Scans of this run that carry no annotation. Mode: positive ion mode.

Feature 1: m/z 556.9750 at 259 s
|mz|INTENSITY|
|-----|-----|
|132.1003|3|
|136.0745|35|
|169.1333|7|
|181.0956|21|
|197.1293|10|
|209.0930|5|
|227.1018|5|
|229.1529|100|
|230.1532|7|
|258.1057|3|
|264.1322|4|
|275.1036|4|
|280.1610|4|
|292.1275|41|
|293.1276|8|
|326.1745|6|
|393.2471|4|
|404.1468|3|
|421.1702|13|
|422.1741|3|
|501.1993|3|
|518.2267|4|

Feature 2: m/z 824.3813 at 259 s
|mz|INTENSITY|
|-----|-----|
|212.1016|16|
|229.1527|90|
|230.1585|15|
|244.1275|50|
|245.1292|20|
|288.1197|11|
|300.1907|17|
|360.1897|37|
|376.1478|11|
|440.2483|100|
|441.2603|26|
|463.2523|10|
|473.1589|11|
|491.1764|85|
|492.1801|19|
|523.2495|12|
|534.2202|19|
|562.2130|95|
|563.2162|26|
|647.2942|12|
|755.3840|13|
|822.4304|21|

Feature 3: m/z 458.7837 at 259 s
|mz|INTENSITY|
|-----|-----|
|110.0703|19|
|111.0706|3|
|132.1104|6|
|158.0866|3|
|223.1513|6|
|224.1580|3|
|229.1527|100|
|230.1558|15|
|231.1570|3|
|235.1460|3|
|251.1463|19|
|330.1557|5|
|342.2340|4|
|347.1793|10|
|348.1946|5|
|365.1919|47|
|366.1955|8|
|374.2078|3|
|376.1895|3|
|392.2242|3|
|434.2872|3|
|450.2781|3|

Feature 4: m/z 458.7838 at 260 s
|mz|INTENSITY|
|-----|-----|
|86.0952|4|
|110.0704|27|
|138.0630|3|
|183.1499|3|
|223.1509|12|
|229.1529|100|
|230.1569|18|
|251.1487|15|
|261.1283|4|
|279.1402|5|
|337.1943|3|
|347.1810|15|
|348.1670|8|
|364.2277|4|
|365.1907|58|
|366.1909|7|
|367.1931|3|
|374.2142|5|
|392.2246|4|
|433.2539|3|
|433.2855|2|
|450.2820|3|

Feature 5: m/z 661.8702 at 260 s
|mz|INTENSITY|
|-----|-----|
|86.0931|2|
|101.0709|2|
|148.0589|2|
|199.1059|2|
|230.1110|2|
|231.0930|4|
|242.1455|3|
|245.1109|100|
|246.1154|11|
|298.1748|2|
|300.1896|2|
|343.1777|1|
|355.1573|3|
|356.1504|2|
|373.1718|4|
|397.2415|4|
|455.2583|3|
|496.3078|11|
|497.3139|2|
|498.3169|2|
|583.3206|10|
|584.3265|3|

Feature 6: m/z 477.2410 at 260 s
|mz|INTENSITY|
|-----|-----|
|120.0795|27|
|121.0843|6|
|141.1017|8|
|169.0978|7|
|217.1316|23|
|227.1042|6|
|245.1138|100|
|246.1206|13|
|247.1459|7|
|267.1485|39|
|268.1516|11|
|295.1433|28|
|296.1485|8|
|316.1643|8|
|347.1822|4|
|349.1787|4|
|365.2160|5|
|392.2040|11|
|394.2101|13|
|395.2120|7|
|463.2703|6|
|465.2540|7|

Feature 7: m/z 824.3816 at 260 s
|mz|INTENSITY|
|-----|-----|
|229.1534|49|
|244.1280|100|
|245.1316|31|
|288.1277|7|
|300.1937|11|
|357.2120|9|
|360.1940|38|
|361.1899|7|
|408.1893|11|
|440.2532|15|
|441.2508|6|
|463.2541|9|
|491.1775|11|
|492.1828|6|
|534.2219|8|
|562.2130|19|
|563.2192|10|
|621.3531|6|
|647.3237|5|
|656.3259|18|
|657.3330|6|
|822.4423|19|

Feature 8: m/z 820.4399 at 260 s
|mz|INTENSITY|
|-----|-----|
|120.0805|3|
|147.0757|3|
|161.0373|3|
|227.1003|4|
|229.1471|5|
|230.1095|3|
|244.1274|100|
|245.1259|10|
|357.2059|4|
|360.1919|16|
|361.1952|3|
|408.1904|3|
|463.2538|4|
|491.1721|6|
|523.2536|5|
|562.1958|4|
|609.3300|5|
|620.3432|9|
|621.3428|3|
|656.3278|12|
|657.3229|8|
|707.3840|3|

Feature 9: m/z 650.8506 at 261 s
|mz|INTENSITY|
|-----|-----|
|120.0821|4|
|136.0759|5|
|174.1355|4|
|201.1231|30|
|203.1028|4|
|217.1282|5|
|230.1122|40|
|231.0968|100|
|232.0986|9|
|244.1275|14|
|245.1244|4|
|263.1375|6|
|300.1933|12|
|337.2241|14|
|365.2195|10|
|463.2516|6|
|464.2556|5|
|581.3430|4|
|594.3370|6|
|595.3058|11|
|609.3430|8|
|610.3578|5|

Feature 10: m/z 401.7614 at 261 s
|mz|INTENSITY|
|-----|-----|
|166.0588|22|
|183.1492|26|
|203.0953|5|
|211.1403|20|
|223.1501|14|
|226.0200|7|
|229.1511|97|
|230.1477|8|
|234.1272|11|
|235.1252|6|
|236.1298|8|
|242.1166|6|
|251.1491|100|
|252.1493|14|
|261.1325|15|
|279.1433|23|
|311.7601|7|
|318.0998|7|
|364.2322|42|
|376.1931|46|
|377.1921|13|
|389.2297|7|

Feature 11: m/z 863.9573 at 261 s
|mz|INTENSITY|
|-----|-----|
|147.0753|2|
|201.1206|3|
|227.1035|1|
|229.1521|1|
|244.1268|100|
|245.1297|11|
|246.1370|1|
|300.1879|8|
|301.1894|1|
|357.2101|4|
|365.2183|1|
|435.2523|1|
|463.2557|6|
|464.2562|1|
|656.3194|16|
|657.3281|4|
|707.3729|6|
|708.3769|2|

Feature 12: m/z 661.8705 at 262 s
|mz|INTENSITY|
|-----|-----|
|116.0692|3|
|148.0579|3|
|173.1248|3|
|183.1511|5|
|201.1215|4|
|229.1562|7|
|230.1114|4|
|231.0987|12|
|245.1127|100|
|246.1167|9|
|247.1203|4|
|300.1900|7|
|342.1808|3|
|344.1785|3|
|355.1557|4|
|373.1773|3|
|397.2400|3|
|496.3153|7|
|497.3226|5|
|583.3229|12|
|584.3227|3|
|593.3712|3|

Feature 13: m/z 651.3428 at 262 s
|mz|INTENSITY|
|-----|-----|
|173.1247|4|
|183.1495|4|
|201.1210|19|
|202.1246|4|
|229.1528|6|
|230.1115|6|
|231.0940|100|
|232.1008|10|
|233.0966|3|
|244.1235|5|
|245.1102|3|
|245.1398|3|
|300.1911|24|
|337.2187|6|
|365.2163|14|
|366.2186|2|
|408.1826|3|
|435.2586|3|
|463.2479|8|
|595.2997|8|
|609.3377|5|
|610.3374|4|

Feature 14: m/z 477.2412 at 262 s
|mz|INTENSITY|
|-----|-----|
|103.0550|7|
|120.0796|29|
|121.0787|15|
|148.0560|6|
|195.1141|6|
|209.0778|7|
|217.0803|7|
|217.1366|36|
|219.1509|7|
|245.1122|100|
|246.1195|12|
|267.1455|28|
|268.1602|9|
|273.1574|9|
|295.1434|38|
|296.1477|6|
|316.1578|8|
|387.2367|9|
|392.2015|17|
|394.2129|22|
|404.1373|8|
|465.2484|11|

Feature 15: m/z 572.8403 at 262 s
|mz|INTENSITY|
|-----|-----|
|84.0426|4|
|110.0664|5|
|123.0413|5|
|129.0996|5|
|130.0557|4|
|173.1272|17|
|201.1216|20|
|229.1537|100|
|230.1565|20|
|234.1330|4|
|244.1258|14|
|263.1437|3|
|279.0990|3|
|300.1143|4|
|337.2216|3|
|342.2376|7|
|343.1608|4|
|365.2170|4|
|436.7442|3|
|456.2387|3|
|563.8303|3|
|572.8414|6|

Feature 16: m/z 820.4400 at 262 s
|mz|INTENSITY|
|-----|-----|
|102.0538|6|
|173.0992|5|
|185.1602|7|
|202.0235|6|
|204.0795|12|
|213.1599|9|
|217.1242|6|
|229.1511|16|
|230.1129|8|
|244.1273|100|
|245.1269|8|
|246.1280|5|
|263.1416|7|
|300.1622|5|
|357.2116|12|
|360.1842|14|
|440.2428|5|
|463.2661|6|
|523.2557|9|
|541.2612|5|
|656.3231|5|
|657.2946|5|

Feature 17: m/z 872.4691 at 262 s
|mz|INTENSITY|
|-----|-----|
|120.0672|2|
|147.0770|2|
|233.1300|2|
|244.1273|100|
|245.1308|16|
|246.1255|3|
|300.1895|12|
|301.1902|2|
|357.2076|4|
|435.2563|4|
|445.2602|2|
|463.2514|13|
|464.2604|3|
|560.3138|3|
|609.3309|2|
|656.3234|14|
|657.3303|8|
|679.3761|2|
|707.3744|11|
|708.3749|2|
|863.9670|7|
|864.4503|4|

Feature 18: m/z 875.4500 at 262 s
|mz|INTENSITY|
|-----|-----|
|201.1203|3|
|215.1369|2|
|229.1541|3|
|244.1272|100|
|245.1306|13|
|246.1326|2|
|276.1267|2|
|300.1902|16|
|301.1947|2|
|323.1699|2|
|357.2099|7|
|365.2221|2|
|436.2664|2|
|463.2512|6|
|656.3278|18|
|657.3203|7|
|707.3701|7|
|708.3858|3|
|729.3463|2|
|863.9639|4|
|864.4422|3|
|875.4540|5|

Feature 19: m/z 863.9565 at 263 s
|mz|INTENSITY|
|-----|-----|
|147.0752|2|
|201.1204|1|
|244.1276|100|
|245.1310|12|
|246.1315|2|
|300.1887|10|
|301.1942|1|
|357.2126|5|
|463.2522|8|
|464.2595|1|
|609.3381|2|
|656.3214|14|
|657.3331|4|
|658.3278|1|
|707.3734|8|
|708.3760|3|
|863.9548|1|

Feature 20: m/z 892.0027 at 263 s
|mz|INTENSITY|
|-----|-----|
|101.0705|10|
|136.0783|10|
|187.1090|8|
|229.1530|54|
|230.1591|20|
|244.1247|16|
|245.1225|9|
|249.1531|8|
|258.1055|24|
|383.2233|29|
|405.2170|19|
|406.2189|10|
|491.2718|8|
|530.2990|14|
|534.2546|39|
|535.2523|13|
|627.3451|16|
|843.4710|17|
|844.4475|8|
|889.4741|63|
|890.4769|29|
|892.0005|100|

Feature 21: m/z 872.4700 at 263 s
|mz|INTENSITY|
|-----|-----|
|173.1254|2|
|201.1163|2|
|229.1561|3|
|244.1266|100|
|245.1303|14|
|246.1298|4|
|300.1908|15|
|301.1938|2|
|357.2103|4|
|358.1980|2|
|380.1994|1|
|435.2562|4|
|463.2551|6|
|464.2562|1|
|485.2455|2|
|560.2982|1|
|656.3237|12|
|657.3194|5|
|658.3214|2|
|707.3721|6|
|863.9569|4|
|864.4684|2|

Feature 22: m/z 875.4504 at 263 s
|mz|INTENSITY|
|-----|-----|
|147.0731|3|
|229.1528|3|
|244.1277|100|
|245.1288|15|
|246.1371|2|
|255.1679|3|
|300.1882|19|
|301.1920|2|
|357.2146|6|
|435.2620|2|
|463.2556|8|
|464.2554|4|
|485.2369|2|
|486.2403|2|
|656.3198|10|
|657.3255|7|
|658.3265|2|
|707.3748|6|
|729.3522|2|
|777.4146|2|
|863.9583|4|
|875.4509|5|

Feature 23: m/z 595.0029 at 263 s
|mz|INTENSITY|
|-----|-----|
|101.0707|10|
|136.0724|13|
|169.1309|7|
|197.1284|8|
|229.1533|100|
|230.1137|14|
|230.1576|15|
|249.1551|19|
|258.1028|9|
|263.1424|6|
|277.1550|12|
|278.1638|8|
|292.1251|6|
|344.1672|11|
|405.2122|11|
|406.2195|8|
|421.1741|5|
|468.2483|8|
|534.2365|8|
|534.2561|10|
|592.3174|8|
|593.3367|12|

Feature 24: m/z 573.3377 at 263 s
|mz|INTENSITY|
|-----|-----|
|120.0809|6|
|173.1269|13|
|175.1302|4|
|183.1425|5|
|201.1213|17|
|202.1274|4|
|211.1436|4|
|213.0928|3|
|217.1318|5|
|229.1167|5|
|229.1525|100|
|230.1529|11|
|244.1266|25|
|245.1341|4|
|300.1880|5|
|342.2363|4|
|343.1573|4|
|367.1995|4|
|395.1941|5|
|413.2139|5|
|478.2735|3|
|565.3052|4|

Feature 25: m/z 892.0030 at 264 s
|mz|INTENSITY|
|-----|-----|
|229.1543|100|
|230.1537|14|
|258.1044|25|
|259.1131|11|
|277.1530|8|
|383.2335|13|
|405.2101|39|
|406.2120|13|
|517.2383|9|
|530.2940|15|
|531.2888|10|
|534.2537|53|
|535.2582|21|
|686.4003|12|
|730.3796|13|
|843.4631|19|
|844.4734|12|
|882.5206|13|
|889.4445|8|
|889.4899|7|
|890.4792|9|
|891.9987|94|

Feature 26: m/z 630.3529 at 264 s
|mz|INTENSITY|
|-----|-----|
|110.0692|1|
|150.0579|7|
|171.1488|2|
|187.1055|11|
|199.1051|2|
|199.1412|3|
|215.1020|4|
|227.0995|5|
|229.1104|2|
|229.1534|100|
|230.1546|14|
|244.0875|1|
|249.1233|4|
|251.1533|1|
|326.1667|2|
|342.2358|2|
|461.2807|2|
|475.2142|3|
|571.2748|1|
|583.3248|4|
|607.3154|2|
|630.3514|2|

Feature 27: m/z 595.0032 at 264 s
|mz|INTENSITY|
|-----|-----|
|115.0836|7|
|136.0741|19|
|181.0934|6|
|197.1245|9|
|201.1154|6|
|227.1006|7|
|229.1534|100|
|230.1125|11|
|230.1547|14|
|249.1587|23|
|250.1581|6|
|258.1035|8|
|277.1567|11|
|292.1245|10|
|344.1655|18|
|405.2120|14|
|410.2476|6|
|469.2452|7|
|534.2554|12|
|535.2663|7|
|592.3181|16|
|593.3317|18|

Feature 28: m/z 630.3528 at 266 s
|mz|INTENSITY|
|-----|-----|
|183.1474|2|
|187.1055|10|
|215.1016|5|
|229.1535|100|
|230.1557|11|
|231.1610|1|
|251.1498|1|
|344.1411|1|
|439.2919|1|
|458.1896|1|
|461.2849|1|
|571.2656|1|
|607.3199|1|
|630.3530|1|

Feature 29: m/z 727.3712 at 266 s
|mz|INTENSITY|
|-----|-----|
|151.0966|2|
|157.1330|2|
|183.1481|8|
|186.1335|3|
|190.0885|2|
|229.1550|2|
|233.1193|4|
|251.1075|2|
|252.1849|2|
|279.1328|100|
|280.1395|13|
|295.1418|2|
|318.2087|3|
|415.2151|3|
|442.1919|3|
|539.2483|10|
|540.2597|2|
|558.3342|2|
|619.2909|2|
|652.3317|3|
|658.2545|3|
|662.3434|2|

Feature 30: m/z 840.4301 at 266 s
|mz|INTENSITY|
|-----|-----|
|159.0887|7|
|183.1450|5|
|229.1524|100|
|230.1557|13|
|235.1426|9|
|263.1372|9|
|299.1447|6|
|322.1541|19|
|323.1479|7|
|324.1770|6|
|327.1251|6|
|328.2223|11|
|350.1471|75|
|351.1518|23|
|426.2002|8|
|449.2105|9|
|513.2082|98|
|514.2162|18|
|515.2230|5|
|585.2855|8|
|612.2800|28|
|613.2814|12|

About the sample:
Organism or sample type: Mus musculus
Mass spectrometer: maXis
Preparation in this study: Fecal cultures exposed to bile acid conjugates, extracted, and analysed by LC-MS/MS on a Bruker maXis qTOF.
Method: LC-MS maXis
Treatment: Tyr-conjugated bile acid
Material: fecal culture
Dose: 25 uM
Study: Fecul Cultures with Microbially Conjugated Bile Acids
